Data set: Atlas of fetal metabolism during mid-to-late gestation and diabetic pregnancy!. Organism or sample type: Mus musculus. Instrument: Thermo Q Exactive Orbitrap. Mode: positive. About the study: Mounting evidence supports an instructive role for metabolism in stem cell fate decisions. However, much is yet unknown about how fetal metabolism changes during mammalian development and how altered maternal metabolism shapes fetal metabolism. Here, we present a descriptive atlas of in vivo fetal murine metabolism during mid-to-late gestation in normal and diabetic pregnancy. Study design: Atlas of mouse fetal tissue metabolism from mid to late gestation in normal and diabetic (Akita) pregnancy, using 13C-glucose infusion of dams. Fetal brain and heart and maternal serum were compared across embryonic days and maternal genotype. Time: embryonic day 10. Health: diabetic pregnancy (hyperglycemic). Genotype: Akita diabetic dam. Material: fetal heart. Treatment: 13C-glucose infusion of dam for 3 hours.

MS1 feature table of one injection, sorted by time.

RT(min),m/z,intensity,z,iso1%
3.62,276.1959,1.0e5,-,-
3.62,464.2064,8.4e4,1,22
3.62,156.0405,4.5e4,-,-
3.62,182.0815,3.8e4,-,-
3.62,136.0576,3.0e4,-,-
3.62,268.0555,2.0e4,-,-
3.62,191.0487,1.8e4,-,-
3.62,486.1882,1.4e4,-,-
3.62,97.9919,1.3e4,-,-
3.62,235.1694,1.3e4,-,-
3.67,196.0641,9.7e4,-,-
3.67,220.1069,5.9e4,-,-
3.67,127.0158,4.7e4,-,-
3.67,90.0556,4.1e4,-,-
3.67,355.1723,4.0e4,-,-
3.67,220.0292,3.4e4,-,-
3.67,347.1495,3.3e4,-,-
3.67,165.1137,2.6e4,-,-
3.67,178.0534,2.4e4,-,-
3.67,390.2233,1.6e4,-,-
3.67,266.1387,1.5e4,-,-
3.67,394.0461,1.4e4,-,-
3.67,240.0714,1.3e4,-,-
3.73,137.0590,8.9e4,-,-
3.73,323.1812,8.7e4,1,17
3.73,212.0632,6.9e4,-,-
3.73,220.0838,6.9e4,-,-
3.73,136.0442,5.3e4,-,-
3.73,303.1339,5.1e4,-,-
3.73,180.0867,5.0e4,-,-
3.73,147.0758,4.2e4,-,-
3.73,220.0328,3.8e4,-,-
3.73,136.0673,3.1e4,-,-
3.73,175.1079,2.7e4,-,-
3.73,182.0564,2.6e4,-,-
3.73,136.0664,2.1e4,-,-
3.73,296.0893,1.7e4,-,-
3.73,231.1434,1.7e4,-,-
3.73,227.1026,1.6e4,-,-
3.73,154.0725,1.6e4,-,-
3.73,498.1650,1.6e4,-,-
3.73,135.0758,1.4e4,-,-
3.73,177.0547,1.3e4,-,-
3.73,143.1068,1.3e4,-,-
3.78,220.1532,6.3e4,-,-
3.78,182.1025,5.7e4,-,-
3.78,136.0786,5.3e4,-,-
3.78,333.1758,4.4e4,-,-
3.78,453.1878,4.2e4,-,-
3.78,179.0914,4.2e4,-,-
3.78,115.0869,4.0e4,-,-
3.78,171.0765,3.7e4,-,-
3.78,167.0452,3.5e4,-,-
3.78,136.0487,3.0e4,-,-
3.78,115.1234,2.0e4,-,-
3.78,395.3381,1.9e4,-,-
3.78,164.0831,1.7e4,-,-
3.78,143.0705,1.7e4,-,-
3.78,212.0678,1.6e4,-,-
3.78,271.0933,1.4e4,-,-
3.78,134.0724,1.3e4,-,-
3.78,262.1440,1.3e4,-,-
3.78,169.1337,1.3e4,-,-
3.84,215.1392,2.0e5,1,10
3.84,142.0864,1.2e5,-,-
3.84,115.0636,3.8e4,-,-
3.84,255.1445,3.1e4,-,-
3.84,196.0972,2.8e4,-,-
3.84,334.1591,2.3e4,-,-
3.84,434.0388,2.2e4,-,-
3.84,365.2071,2.1e4,-,-
3.84,227.1250,1.9e4,-,-
3.84,303.1422,1.6e4,-,-
3.84,246.0975,1.4e4,-,-
3.90,200.2374,9.1e4,1,17
3.90,199.1568,7.4e4,2,25
3.90,328.1391,7.3e4,1,30
3.90,192.0690,6.1e4,-,-
3.90,325.1538,5.6e4,-,-
3.90,220.0810,5.1e4,-,-
3.90,313.1756,4.9e4,-,-
3.90,300.1207,4.8e4,-,-
3.90,218.1027,3.8e4,-,-
3.90,168.0325,3.6e4,-,-
3.90,165.0760,2.6e4,-,-
3.90,186.0763,2.4e4,-,-
3.90,246.1449,1.9e4,-,-
3.90,125.0600,1.7e4,-,-
3.90,290.1346,1.2e4,-,-
3.90,519.2483,1.2e4,-,-
3.90,231.1341,1.1e4,-,-
3.95,229.1547,9.1e4,-,-
3.95,212.0595,8.3e4,-,-
3.95,148.1333,7.8e4,-,-
3.95,212.1373,3.1e4,-,-
3.95,114.0342,2.7e4,-,-
3.95,126.0664,2.3e4,-,-
3.95,181.0530,1.4e4,-,-
3.95,245.0955,1.3e4,-,-
3.95,183.0767,1.3e4,-,-
4.01,166.0618,1.3e5,-,-
4.01,166.0301,1.0e5,1,18
4.01,237.0869,8.4e4,-,-
4.01,166.1076,7.9e4,-,-
4.01,385.1969,6.6e4,-,-
4.01,152.0378,4.0e4,-,-
4.01,297.1649,2.8e4,-,-
4.01,198.1338,2.3e4,-,-
4.01,215.1028,2.2e4,-,-
4.01,114.0624,2.0e4,-,-
4.01,191.0453,1.9e4,-,-
4.01,178.1334,1.9e4,-,-
4.01,198.0435,1.8e4,-,-
4.01,263.1102,1.5e4,-,-
4.06,332.1703,2.1e5,-,-
4.06,166.0790,1.2e5,-,-
4.06,150.0763,1.2e5,-,-
4.06,226.0823,1.1e5,-,-
4.06,212.0846,9.0e4,-,-
4.06,210.0504,6.6e4,-,-
4.06,298.1146,6.2e4,-,-
4.06,188.0683,5.9e4,-,-
4.06,167.0835,5.3e4,-,-
4.06,331.1650,5.2e4,-,-
4.06,404.2181,5.1e4,1,33
4.06,166.0583,4.9e4,-,-
4.06,149.0809,4.8e4,-,-
4.06,103.0548,4.7e4,-,-
4.06,166.1159,4.5e4,-,-
4.06,447.3588,4.3e4,-,-
4.06,166.0962,4.2e4,-,-
4.06,192.0867,3.9e4,-,-
4.06,147.1129,3.8e4,-,-
4.06,117.1026,3.7e4,-,-
4.06,212.0545,3.3e4,-,-
4.06,118.0655,2.9e4,-,-
4.06,131.0494,2.8e4,-,-
4.06,190.0863,2.4e4,-,-
4.06,234.1701,2.4e4,-,-
4.06,288.0917,2.2e4,-,-
4.06,336.1927,2.1e4,-,-
4.06,400.1612,2.1e4,-,-
4.06,244.0636,1.9e4,-,-
4.06,254.1234,1.9e4,-,-
4.06,114.0991,1.7e4,-,-
4.06,506.2362,1.6e4,-,-
4.06,127.0505,1.3e4,-,-
4.12,166.1100,1.3e5,1,17
4.12,216.1232,1.0e5,-,-
4.12,302.1386,9.6e4,-,-
4.12,166.1435,9.6e4,1,16
4.12,166.0937,7.3e4,-,-
4.12,166.0280,7.3e4,-,-
4.12,300.1746,5.9e4,-,-
4.12,270.1547,5.9e4,-,-
4.12,141.0659,4.8e4,-,-
4.12,154.0500,4.6e4,-,-
4.12,149.0599,4.2e4,-,-
4.12,205.0474,3.8e4,-,-
4.12,276.1441,3.8e4,-,-
4.12,168.0904,3.5e4,-,-
4.12,329.0844,3.3e4,-,-
4.12,257.0848,2.8e4,-,-
4.12,208.0642,2.5e4,-,-
4.12,220.1546,2.3e4,-,-
4.12,191.1109,2.2e4,-,-
4.12,472.1816,2.1e4,-,-
4.12,212.0787,1.7e4,-,-
4.12,182.0484,1.6e4,-,-
4.12,118.0689,1.6e4,-,-
4.12,361.1397,1.5e4,-,-
4.12,207.1130,1.3e4,-,-
4.17,114.0554,1.5e5,-,-
4.17,258.0811,1.1e5,-,-
4.17,166.0807,9.3e4,-,-
4.17,212.1281,9.1e4,-,-
4.17,298.1669,8.1e4,-,-
4.17,302.1597,5.1e4,-,-
4.17,446.2189,3.8e4,-,-
4.17,324.1288,3.8e4,-,-
4.17,166.0503,3.7e4,-,-
4.17,328.1772,3.1e4,-,-
4.17,406.1335,3.0e4,-,-
4.17,137.0985,2.7e4,-,-
4.17,202.0146,2.6e4,-,-
4.17,462.1905,2.0e4,-,-
4.17,178.0356,1.8e4,-,-
4.17,71.0499,1.7e4,-,-
4.17,143.1181,1.7e4,-,-
4.17,201.0871,1.6e4,-,-
4.17,161.0811,1.5e4,-,-
4.17,83.0498,1.5e4,-,-
4.17,122.0604,1.5e4,-,-
4.17,166.0683,1.4e4,-,-
4.22,159.0628,1.2e5,-,-
4.22,281.1405,6.1e4,-,-
4.22,101.0602,6.0e4,-,-
4.22,505.2332,5.5e4,-,-
4.22,227.1390,5.2e4,-,-
4.22,166.0772,3.5e4,-,-
